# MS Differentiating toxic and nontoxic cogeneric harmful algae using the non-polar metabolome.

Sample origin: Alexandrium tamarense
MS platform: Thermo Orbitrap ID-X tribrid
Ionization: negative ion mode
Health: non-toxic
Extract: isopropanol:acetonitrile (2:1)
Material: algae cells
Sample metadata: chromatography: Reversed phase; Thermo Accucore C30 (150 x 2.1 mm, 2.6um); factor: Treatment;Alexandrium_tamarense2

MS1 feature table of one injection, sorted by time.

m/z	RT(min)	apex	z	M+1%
627.520	2.63	3.3e5	-	-
893.673	2.63	3.3e5	-	-
867.621	2.63	3.3e5	-	-
613.504	2.63	3.2e5	-	-
805.620	2.63	3.2e5	-	-
661.504	2.63	3.2e5	-	-
669.567	2.63	3.0e5	-	-
733.562	2.63	3.0e5	-	-
629.455	2.63	3.0e5	-	-
747.578	2.63	2.9e5	-	-
684.514	2.63	2.9e5	-	-
383.353	2.63	2.9e5	-	-
937.663	2.63	2.8e5	-	-
649.468	2.63	2.6e5	-	-
769.584	2.63	2.5e5	-	-
664.479	2.64	1.2e6	1	43
707.547	2.64	1.2e6	-	-
649.505	2.64	1.0e6	1	45
963.533	2.64	1.0e6	1	50
751.573	2.64	9.7e5	1	51
723.578	2.64	9.0e5	1	43
767.604	2.64	8.2e5	1	36
497.458	2.64	8.1e5	-	-
677.536	2.64	7.2e5	-	-
567.499	2.64	7.0e5	-	-
173.435	2.64	6.9e5	-	-
705.567	2.64	6.7e5	-	-
651.557	2.64	6.6e5	1	52
793.584	2.64	6.6e5	-	-
581.514	2.64	5.9e5	-	-
587.408	2.64	5.8e5	-	-
571.413	2.64	5.8e5	-	-
777.589	2.64	5.7e5	-	-
705.531	2.64	5.6e5	-	-
809.615	2.64	5.3e5	1	51
821.615	2.64	5.2e5	1	61
638.544	2.64	5.2e5	-	-
791.604	2.64	5.2e5	-	-
763.609	2.64	5.0e5	-	-
712.545	2.64	4.9e5	-	-
736.582	2.64	4.5e5	-	-
819.636	2.64	4.0e5	-	-
755.568	2.64	4.0e5	-	-
627.484	2.64	4.0e5	-	-
881.636	2.64	3.9e5	-	-
865.642	2.64	3.9e5	1	78
781.620	2.64	3.9e5	-	-
782.587	2.64	3.9e5	-	-
555.499	2.64	3.8e5	-	-
824.634	2.64	3.6e5	-	-
656.519	2.64	3.1e5	-	-
727.573	2.64	3.1e5	-	-
851.589	2.64	2.9e5	-	-
825.574	2.64	2.8e5	-	-
255.233	2.65	5.4e5	-	-
821.651	2.65	3.3e5	-	-
1860.061	2.66	8.9e5	1	160
597.390	2.66	2.2e5	-	-
1689.972	2.67	4.9e5	1	122
930.531	2.67	4.9e5	-	-
902.549	2.67	3.5e5	-	-
783.436	2.67	2.8e5	-	-
913.601	2.67	2.6e5	-	-
698.485	2.67	2.1e5	-	-
756.478	2.67	2.0e5	-	-
1043.520	2.68	8.2e5	1	64
465.305	2.68	2.8e5	-	-
281.249	2.70	4.9e5	-	-
695.453	2.71	3.5e5	-	-
838.611	2.71	2.9e5	-	-
863.625	2.71	2.7e5	-	-
381.174	2.72	7.1e5	-	-
654.503	2.72	2.8e5	-	-
479.339	2.73	9.0e5	-	-
669.458	2.73	6.2e5	-	-
719.453	2.73	6.0e5	1	45
670.472	2.73	5.7e5	1	42
713.463	2.73	5.0e5	1	49
867.559	2.73	4.8e5	1	50
774.516	2.73	4.3e5	-	-
767.604	2.73	4.1e5	-	-
1022.658	2.73	4.1e5	1	78
1303.670	2.73	3.7e5	1	63
853.478	2.73	3.3e5	-	-
572.416	2.73	2.5e5	-	-
1165.617	2.73	2.5e5	-	-
936.606	2.73	2.3e5	-	-
684.550	2.73	2.0e5	-	-
706.571	2.73	2.0e5	-	-
587.444	2.73	1.8e5	-	-
652.487	2.73	1.8e5	-	-
779.641	2.73	1.8e5	-	-
393.278	2.74	1.2e6	-	-
623.393	2.74	1.1e6	1	33
722.599	2.74	1.1e6	-	-
341.269	2.74	1.1e6	-	-
841.580	2.74	1.1e6	1	59
457.227	2.74	1.1e6	-	-
522.381	2.74	1.0e6	1	30
577.483	2.74	1.0e6	1	43
369.337	2.74	9.0e5	-	-
439.416	2.74	7.1e5	1	41
636.529	2.74	4.5e5	-	-
633.510	2.74	3.5e5	1	45
775.477	2.74	3.0e5	-	-
638.472	2.74	2.9e5	-	-
731.474	2.74	2.9e5	-	-
498.462	2.74	2.7e5	-	-
790.497	2.74	2.5e5	-	-
750.561	2.74	2.5e5	-	-
635.416	2.74	2.5e5	-	-
735.615	2.74	2.4e5	-	-
682.571	2.74	2.4e5	-	-
671.453	2.74	2.3e5	-	-
754.592	2.74	2.3e5	-	-
747.578	2.74	2.2e5	-	-
582.445	2.74	2.2e5	-	-
836.509	2.74	2.1e5	-	-
782.623	2.74	2.1e5	-	-
711.505	2.74	1.8e5	-	-
810.619	2.74	1.8e5	-	-
895.688	2.74	1.7e5	-	-
838.650	2.74	1.6e5	-	-
778.592	2.74	1.6e5	-	-
507.443	2.75	1.2e6	1	52
855.595	2.75	1.2e6	1	67
492.370	2.75	7.5e5	-	-
699.423	2.75	6.9e5	1	47
809.449	2.75	6.5e5	1	61
173.436	2.75	5.1e5	-	-
708.550	2.75	4.0e5	-	-
511.474	2.75	3.9e5	-	-
757.466	2.75	3.8e5	-	-
339.290	2.75	3.7e5	-	-
639.557	2.75	3.2e5	-	-
719.583	2.75	3.2e5	-	-
510.462	2.75	3.0e5	-	-
849.646	2.75	2.5e5	-	-
852.629	2.75	1.8e5	-	-
455.411	2.75	1.7e5	-	-
710.602	2.75	1.6e5	-	-
623.525	2.75	1.3e6	-	-
403.307	2.75	1.1e6	1	27
649.541	2.75	9.5e5	-	-
713.438	2.75	9.2e5	1	43
885.483	2.75	8.9e5	1	75
566.487	2.75	7.4e5	-	-
597.510	2.75	7.2e5	1	48
873.504	2.75	6.3e5	-	-
738.457	2.75	5.4e5	1	31
695.583	2.75	4.2e5	-	-
1744.015	2.75	3.7e5	1	73
647.525	2.75	2.8e5	-	-
791.407	2.75	2.3e5	-	-
585.429	2.75	1.9e5	-	-
783.599	2.75	1.8e5	-	-
797.579	2.75	1.7e5	-	-
867.620	2.75	1.5e5	-	-
787.464	2.76	7.1e5	1	45
507.222	2.76	4.2e5	-	-
759.482	2.76	2.2e5	-	-
473.377	2.76	2.2e5	-	-
1131.754	2.76	2.1e5	-	-
775.456	2.76	1.6e5	-	-
1173.762	2.77	9.3e5	1	87
828.454	2.77	6.9e5	1	30
1768.016	2.77	6.7e5	1	78
671.428	2.77	5.3e5	1	60
765.459	2.77	4.9e5	-	-
897.570	2.77	4.3e5	1	53
721.469	2.78	1.1e6	1	50
925.442	2.78	9.6e5	1	64
851.564	2.78	2.9e5	-	-
857.506	2.78	2.8e5	-	-
858.574	2.79	6.4e5	1	52
682.534	2.79	3.6e5	-	-
710.485	2.79	3.2e5	-	-
735.436	2.79	2.3e5	-	-
607.388	2.79	1.9e5	-	-
879.452	2.80	1.1e6	1	50
657.412	2.80	5.2e5	1	40
480.370	2.80	4.1e5	-	-
835.525	2.80	3.8e5	-	-
623.561	2.80	2.5e5	-	-
819.599	2.80	1.7e5	-	-
654.576	2.80	1.6e5	-	-
768.608	2.80	1.6e5	-	-
863.662	2.80	1.5e5	-	-
542.416	2.80	1.5e5	-	-
861.593	2.81	7.6e5	1	43
666.495	2.81	7.1e5	1	43
689.464	2.81	4.2e5	-	-
821.553	2.81	2.8e5	-	-
749.485	2.81	1.7e5	-	-
824.634	2.81	1.5e5	-	-
712.545	2.81	1.5e5	-	-
565.520	2.82	5.8e5	1	46
637.432	2.82	5.1e5	1	33
847.522	2.82	3.6e5	1	54
409.369	2.82	2.1e5	-	-
